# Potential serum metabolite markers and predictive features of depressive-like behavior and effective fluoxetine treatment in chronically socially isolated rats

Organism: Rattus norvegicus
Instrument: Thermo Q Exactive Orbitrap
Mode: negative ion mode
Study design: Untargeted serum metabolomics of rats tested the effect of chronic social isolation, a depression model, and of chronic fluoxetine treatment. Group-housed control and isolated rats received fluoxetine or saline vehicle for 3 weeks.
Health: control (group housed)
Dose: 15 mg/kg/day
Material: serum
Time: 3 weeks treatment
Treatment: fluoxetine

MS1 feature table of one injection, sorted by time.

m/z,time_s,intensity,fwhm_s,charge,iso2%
123.0294,1308,1.2e4,27,-,-
118.9054,1311,2.7e5,50,-,-
89.0161,1311,4.4e4,56,-,-
171.1036,1311,1.3e4,189,-,-
89.0473,1315,5.5e4,53,-,-
89.0034,1315,3.4e4,23,-,-
75.0090,1321,3.5e5,26,-,-
221.0127,1321,1.2e4,90,-,-
115.0050,1321,8.7e3,86,-,-
91.0293,1328,2.1e5,36,-,-
88.9888,1328,1.0e4,50,-,-
88.0412,1328,8.4e3,73,-,-
129.0206,1331,2.3e4,43,-,-
101.0254,1334,1.6e5,59,-,-
90.9341,1334,8.5e4,13,-,-
126.0209,1334,3.4e4,20,-,-
115.0221,1334,1.8e4,367,-,-
77.0157,1334,1.5e4,46,-,-
127.9406,1334,1.4e4,73,-,-
112.0055,1334,9.8e3,415,-,-
192.9295,1338,3.4e5,23,1,39
146.9246,1338,1.8e5,23,-,-
148.9198,1338,7.0e4,23,-,-
89.0024,1338,5.4e4,33,-,-
92.9298,1338,2.9e4,23,-,-
190.9504,1338,2.9e4,26,-,-
260.9163,1338,1.8e4,23,-,-
196.9225,1338,1.7e4,23,-,-
112.9911,1338,1.5e4,20,-,-
336.8799,1338,1.3e4,26,-,-
302.9627,1338,1.2e4,26,-,-
236.9553,1338,1.1e4,33,-,-
326.9245,1338,1.1e4,20,-,-
102.9345,1341,2.1e4,23,-,-
148.9401,1341,1.6e4,20,-,-
206.9450,1341,1.6e4,20,-,-
258.9369,1341,1.6e4,30,-,-
338.8590,1341,1.3e4,33,-,-
170.8341,1341,1.0e4,26,-,-
150.9173,1341,8.8e3,26,-,-
99.9267,1341,8.4e3,40,-,-
61.9883,1344,5.0e5,139,-,-
86.0002,1344,1.3e5,43,-,-
121.0421,1344,1.3e4,23,-,-
89.9265,1344,1.3e4,13,-,-
262.9113,1344,9.8e3,30,-,-
75.0090,1348,3.6e5,43,-,-
89.0476,1348,6.3e4,16,-,-
80.9173,1348,9.0e3,201,-,-
175.0063,1348,8.3e3,73,-,-
292.9867,1354,1.0e4,26,-,-
89.0347,1358,3.6e4,53,-,-
120.9025,1361,6.1e4,43,-,-
193.9274,1364,1.4e4,26,-,-
149.9379,1364,9.4e3,13,-,-
171.9874,1364,9.2e3,56,-,-
180.9236,1364,8.8e3,63,-,-
394.8904,1367,1.0e4,63,-,-
178.9212,1371,2.1e5,53,-,-
144.9605,1371,1.2e5,46,-,-
161.8768,1371,3.8e4,53,-,-
332.9000,1371,1.7e4,33,-,-
127.8715,1371,1.4e4,40,-,-
124.8869,1371,1.1e4,36,-,-
268.9348,1371,1.1e4,23,-,-
123.9032,1371,1.1e4,40,-,-
181.9314,1371,9.8e3,59,-,-
102.9499,1374,2.9e5,36,-,-
89.0225,1374,2.8e5,82,-,-
188.9500,1374,1.9e5,43,1,-
188.9339,1374,1.6e5,36,1,13
126.8823,1374,1.5e5,43,-,-
170.8718,1374,1.3e5,40,-,-
189.8589,1374,1.2e5,82,-,-
172.8687,1374,8.0e4,40,-,-
204.9446,1374,6.8e4,30,-,-
334.8794,1374,6.6e4,30,1,9
144.9444,1374,6.4e4,36,-,-
89.0027,1374,5.1e4,63,-,-
386.8412,1374,4.3e4,30,-,-
207.9191,1374,3.7e4,30,-,-
232.9757,1374,3.4e4,46,-,-
234.9548,1374,3.1e4,43,-,-
160.9554,1374,2.8e4,30,-,-
326.9033,1374,2.3e4,43,-,-
129.9609,1374,2.2e4,26,-,-
98.9079,1374,2.1e4,40,-,-
147.9402,1374,2.0e4,36,-,-
480.8096,1374,1.7e4,20,-,-
130.8763,1374,1.7e4,33,-,-
324.8505,1374,1.6e4,33,-,-
185.8664,1374,1.5e4,63,-,-
308.8636,1374,1.4e4,30,-,-
176.9259,1374,1.4e4,40,-,-
470.8539,1374,1.4e4,36,-,-
472.8334,1374,1.2e4,30,-,-
116.9658,1374,1.2e4,26,-,-
87.9260,1374,1.2e4,26,-,-
330.8068,1374,1.0e4,30,-,-
328.8271,1374,8.4e3,30,-,-
336.8587,1377,1.3e5,26,1,-
197.8905,1377,9.1e4,26,-,-
180.9006,1377,7.9e4,33,-,-
340.8354,1377,2.3e4,30,-,-
100.9545,1377,2.1e4,23,-,-
122.8956,1377,2.1e4,33,-,-
206.9732,1377,2.1e4,168,-,-
153.9010,1377,2.0e4,30,-,-
320.8862,1377,1.7e4,36,-,-
243.9130,1377,1.6e4,30,-,-
216.8774,1377,1.5e4,26,-,-
408.8227,1377,1.5e4,40,-,-
186.9547,1377,1.3e4,36,-,-
105.9371,1377,1.3e4,20,-,-
224.9264,1377,1.2e4,40,-,-
106.9449,1377,1.1e4,26,-,-
376.8122,1377,1.1e4,33,-,-
77.0156,1377,1.1e4,23,-,-
143.9107,1377,1.1e4,23,-,-
100.9059,1377,9.2e3,20,-,-
92.9208,1377,9.1e3,23,-,-
476.7754,1377,8.6e3,16,-,-
129.0570,1381,3.1e5,66,-,-
128.8794,1381,9.7e4,40,-,-
258.9157,1381,7.0e4,43,-,-
123.9477,1381,5.6e4,40,-,-
89.0154,1381,4.6e4,49,-,-
89.0346,1381,3.7e4,53,-,-
141.9136,1381,3.0e4,30,-,-
199.8875,1381,2.8e4,30,-,-
136.9110,1381,2.8e4,33,-,-
182.8974,1381,2.7e4,36,-,-
224.9092,1381,2.6e4,23,-,-
402.8668,1381,2.4e4,30,-,-
190.9202,1381,2.0e4,33,-,-
302.9418,1381,1.9e4,53,-,-
125.8744,1381,1.8e4,36,-,-
205.9399,1381,1.8e4,30,-,-
193.8777,1381,1.7e4,43,-,-
334.8639,1381,1.7e4,23,-,-
174.8659,1381,1.6e4,36,-,-
404.8460,1381,1.5e4,26,-,-
326.8298,1381,1.3e4,30,-,-
251.9448,1381,1.3e4,33,-,-
146.9337,1381,1.2e4,23,-,-
482.7888,1381,1.2e4,30,-,-
191.9601,1381,1.1e4,66,-,-
163.9299,1381,1.1e4,23,-,-
486.7656,1381,1.0e4,20,-,-
248.8871,1381,1.0e4,49,-,-
124.8925,1381,9.8e3,20,-,-
168.8766,1381,9.1e3,40,-,-
134.8663,1384,3.9e5,529,-,-
187.8618,1384,2.1e5,76,1,-
180.9183,1384,6.7e4,63,-,-
159.8797,1384,6.2e4,66,-,-
214.8806,1384,5.3e4,30,-,-
241.9164,1384,4.5e4,40,-,-
191.9295,1384,3.9e4,40,-,-
240.9111,1384,2.6e4,36,-,-
103.9213,1384,1.9e4,36,-,-
352.8530,1384,1.8e4,16,-,-
190.9370,1384,1.7e4,23,-,-
138.9081,1384,1.2e4,30,-,-
430.8672,1384,1.2e4,30,-,-
256.9552,1384,9.2e3,33,-,-
121.9145,1384,8.9e3,221,-,-
256.8028,1384,8.8e3,16,-,-
201.9274,1384,8.8e3,33,-,-
268.9520,1384,8.6e3,43,-,-
214.8977,1387,7.2e4,79,-,-
141.8691,1387,3.1e4,73,-,-
129.0207,1387,1.9e4,56,-,-
616.7842,1387,8.8e3,26,-,-
256.9367,1391,1.8e4,69,-,-
77.0157,1391,1.5e4,20,-,-
216.8945,1394,4.4e4,69,-,-
400.8872,1394,1.1e4,49,-,-
160.8430,1397,4.9e5,59,-,-
75.0090,1397,3.4e5,33,-,-
183.8490,1397,4.0e4,59,-,-
143.8662,1397,2.2e4,59,-,-
324.9240,1397,2.2e4,102,-,-
300.9627,1397,1.6e4,73,-,-
278.9809,1397,1.1e4,69,-,-
173.1192,1397,9.4e3,20,-,-
163.0411,1397,8.7e3,172,-,-
89.0115,1404,1.2e4,63,-,-
101.0254,1407,1.4e5,56,-,-
112.9829,1407,1.5e4,59,-,-
77.0156,1407,1.2e4,20,-,-
177.0129,1407,9.9e3,66,-,-
346.9681,1407,9.2e3,327,-,-
89.0474,1410,5.4e4,53,-,-
86.0002,1417,1.2e5,56,-,-
201.0387,1417,8.4e4,233,-,-
89.0023,1417,5.8e4,56,-,-
126.9372,1420,4.8e5,40,-,-
61.9883,1420,4.5e5,13,-,-
116.9085,1420,2.3e5,36,-,-
118.9054,1420,2.3e5,23,-,-
120.9025,1420,8.0e4,36,-,-
73.9708,1420,7.4e4,305,-,-
89.0349,1420,2.8e4,89,-,-
238.9498,1420,9.9e3,83,-,-
165.0567,1420,9.7e3,99,-,-
75.0090,1424,3.7e5,36,-,-
137.0256,1424,6.5e4,238,-,-
178.8161,1427,9.5e3,201,-,-
128.0543,1427,9.1e3,40,-,-
204.0485,1430,9.8e3,92,-,-
129.0571,1433,3.1e5,43,-,-
186.0464,1433,8.5e3,186,-,-
132.8691,1437,5.2e5,371,-,-
120.9025,1443,7.7e4,26,-,-
77.0157,1443,1.4e4,26,-,-
89.0474,1447,6.2e4,96,-,-
224.9998,1447,2.6e4,263,-,-
84.9436,1447,1.8e4,288,-,-
286.9694,1447,9.4e3,43,-,-
247.8944,1447,8.7e3,26,-,-
116.9085,1450,2.7e5,23,-,-
94.9728,1453,3.8e4,668,-,-
195.8377,1453,2.1e4,33,-,-
129.0207,1453,2.1e4,46,-,-
89.0423,1453,1.8e4,46,-,-
77.0157,1453,1.4e4,50,-,-
112.9829,1453,1.3e4,43,-,-
262.7995,1453,1.1e4,33,-,-
197.8358,1453,1.0e4,43,-,-
114.9400,1453,9.8e3,36,-,-
220.8760,1453,8.6e3,23,-,-
126.9372,1457,5.2e5,50,-,-
75.0089,1457,3.8e5,13,-,-
129.0570,1457,3.1e5,23,-,-
118.9054,1457,2.2e5,56,-,-
117.0571,1457,9.8e4,249,-,-
92.9755,1457,9.0e4,778,-,-
224.8887,1457,8.6e4,36,1,55
198.9233,1457,6.9e4,33,-,-
197.8528,1457,6.6e4,33,1,55
136.8733,1457,5.8e4,33,-,-
130.9312,1457,5.8e4,692,-,-
154.9340,1457,5.3e4,33,-,-
134.8764,1457,5.1e4,36,-,-
176.8271,1457,4.9e4,36,-,-
178.8659,1457,4.5e4,33,-,-
200.9202,1457,4.4e4,33,-,-
191.8433,1457,4.3e4,33,-,-
156.9307,1457,3.6e4,23,1,50
202.9191,1457,2.7e4,33,-,-
110.9443,1457,2.3e4,26,-,-
228.8842,1457,1.9e4,33,-,-
138.8702,1457,1.5e4,40,-,-
175.8291,1457,1.2e4,40,-,-
184.8585,1457,1.1e4,36,-,-
192.9079,1457,9.9e3,30,-,-
168.8372,1460,5.4e5,36,-,-
174.8296,1460,1.6e5,36,-,-
86.0002,1460,1.4e5,17,-,-
186.9154,1460,8.4e4,33,-,-
188.9124,1460,6.8e4,30,1,46
222.8917,1460,6.7e4,33,-,-
195.8558,1460,6.6e4,36,-,-
193.8401,1460,5.8e4,30,-,-
180.8630,1460,5.4e4,36,-,-
89.0483,1460,4.1e4,30,-,-
182.8601,1460,2.2e4,30,-,-
201.8487,1460,1.6e4,26,-,-
630.8017,1460,1.3e4,10,-,-
138.8724,1460,1.1e4,36,-,-
112.9413,1460,1.0e4,43,-,-
141.0570,1460,9.9e3,96,-,-
222.8733,1460,9.6e3,20,-,-
102.0289,1460,9.6e3,30,-,-
140.8693,1460,9.4e3,36,-,-
245.8746,1460,8.6e3,219,-,-
264.7970,1460,8.4e3,23,-,-
294.1791,1463,8.7e3,73,-,-
89.0025,1470,5.8e4,50,-,-
89.0468,1470,4.0e4,30,-,-
146.9400,1473,3.2e5,23,-,-
129.0571,1473,2.9e5,46,-,-
126.9372,1476,4.5e5,224,-,-
75.0090,1476,3.3e5,20,-,-
120.9025,1476,7.2e4,33,-,-
88.9888,1476,9.6e3,165,-,-
146.9398,1480,4.5e5,76,-,-
116.9085,1480,2.1e5,20,-,-
235.9264,1480,5.5e4,152,-,-
352.8535,1480,2.0e4,17,-,-
207.9318,1480,1.2e4,13,-,-
338.8584,1480,8.3e3,50,-,-
94.0056,1486,1.0e4,20,-,-
152.0364,1486,8.6e3,126,-,-
61.9883,1493,4.8e5,20,-,-
160.8430,1493,4.6e5,40,-,-
100.9545,1493,8.4e3,53,-,-
118.9054,1496,2.2e5,20,-,-
101.0255,1496,1.1e5,40,-,-
115.0414,1496,8.0e4,73,-,-
130.8763,1496,8.7e3,36,-,-
116.9085,1499,2.2e5,40,-,-
189.9324,1499,9.3e4,56,-,-
145.9428,1499,3.3e4,63,-,-
126.9063,1499,1.2e4,40,-,-
233.9580,1499,8.8e3,36,-,-
101.9529,1503,8.3e3,50,-,-
368.9500,1506,8.9e3,66,-,-
61.9883,1509,5.2e5,17,-,-
112.9911,1516,1.2e4,66,-,-
129.0571,1519,2.6e5,140,-,-
89.0029,1519,4.6e4,46,-,-
229.9526,1526,1.0e4,149,-,-
101.0254,1529,1.2e5,187,-,-
89.0470,1533,4.9e4,23,-,-
120.9025,1536,5.3e4,67,-,-
159.8706,1536,2.3e4,313,-,-
75.0089,1539,3.2e5,33,-,-
116.9085,1539,1.7e5,57,-,-
183.8490,1539,6.2e4,167,-,-
66.0097,1539,5.7e4,165,-,-
352.8533,1543,1.0e4,27,-,-
89.0349,1546,3.3e4,13,-,-
89.0473,1549,4.9e4,33,-,-
185.8461,1549,3.5e4,170,-,-
89.0338,1553,3.4e4,53,-,-
187.0427,1553,2.8e4,157,-,-
89.0155,1556,4.1e4,50,-,-
91.0294,1559,1.6e5,20,-,-
157.8732,1559,7.7e4,343,-,-
235.9538,1559,1.3e4,70,-,-
158.9795,1559,1.0e4,50,-,-
115.0414,1566,7.0e4,157,-,-
89.0026,1566,4.4e4,50,-,-
89.0169,1566,2.7e4,93,-,-
221.0128,1566,1.0e4,90,-,-
292.9866,1569,1.5e4,67,-,-
148.9811,1576,2.0e4,269,-,-
282.9576,1576,9.1e3,170,-,-
89.0470,1579,4.6e4,27,-,-
75.0090,1583,2.7e5,20,-,-
118.9054,1583,1.5e5,20,-,-
141.8691,1583,1.3e5,43,-,-
89.0163,1583,3.0e4,17,-,-
172.9586,1583,1.9e4,67,-,-
337.0129,1583,1.2e4,163,-,-
86.0002,1586,2.2e5,97,-,-
66.0097,1586,7.1e4,30,-,-
208.9351,1586,1.6e4,47,-,-
210.8678,1586,1.4e4,191,-,-
77.0155,1586,1.3e4,13,-,-
269.0253,1586,1.3e4,167,-,-
75.0090,1593,2.7e5,51,-,-
61.9883,1596,5.1e5,14,-,-
91.0294,1596,1.5e5,41,-,-
141.8691,1603,2.1e5,20,-,-
77.0157,1603,1.0e4,40,-,-
71.0139,1606,4.6e4,41,-,-
125.8744,1606,2.1e4,44,-,-
214.9710,1606,1.1e4,80,-,-
162.8471,1610,1.3e4,54,-,-
162.8329,1610,1.1e4,87,-,-
171.9479,1613,1.8e4,137,-,-
191.9293,1613,8.3e3,37,-,-
160.8501,1616,1.1e4,81,-,-
162.8331,1623,1.4e4,97,-,-
75.0091,1626,2.4e5,24,-,-
166.8340,1626,6.2e4,134,-,-
89.0479,1626,4.2e4,44,-,-
137.0255,1626,3.8e4,13,-,-
89.0034,1626,3.4e4,44,-,-
89.0018,1626,2.6e4,13,-,-
139.9043,1626,9.2e3,124,-,-
141.8691,1630,3.1e5,37,-,-
132.8691,1630,2.7e5,64,-,-
159.8797,1630,2.4e5,121,1,64
91.0293,1630,1.4e5,27,-,-
158.8477,1630,1.3e5,134,-,-
191.8559,1630,1.2e5,128,-,-
157.8843,1630,1.5e4,104,-,-
160.8360,1630,1.4e4,101,-,-
61.9883,1633,5.0e5,17,-,-
116.9084,1633,1.5e5,27,-,-
162.8346,1633,1.3e4,60,-,-
162.8474,1636,1.5e4,80,-,-
317.8301,1636,9.4e3,114,-,-
77.0157,1636,9.3e3,13,-,-
89.0027,1640,4.1e4,67,-,-
137.0256,1640,3.4e4,33,-,-
112.9911,1640,9.5e3,44,-,-
75.0091,1643,2.2e5,17,-,-
118.9054,1646,1.4e5,70,-,-
66.0097,1650,8.4e4,30,-,-
138.0320,1650,3.1e4,20,-,-
89.0346,1650,2.6e4,60,-,-
315.8332,1650,1.4e4,81,-,-
185.8965,1650,9.1e3,134,-,-
86.0002,1653,2.5e5,84,-,-
185.8664,1653,8.1e4,118,-,-
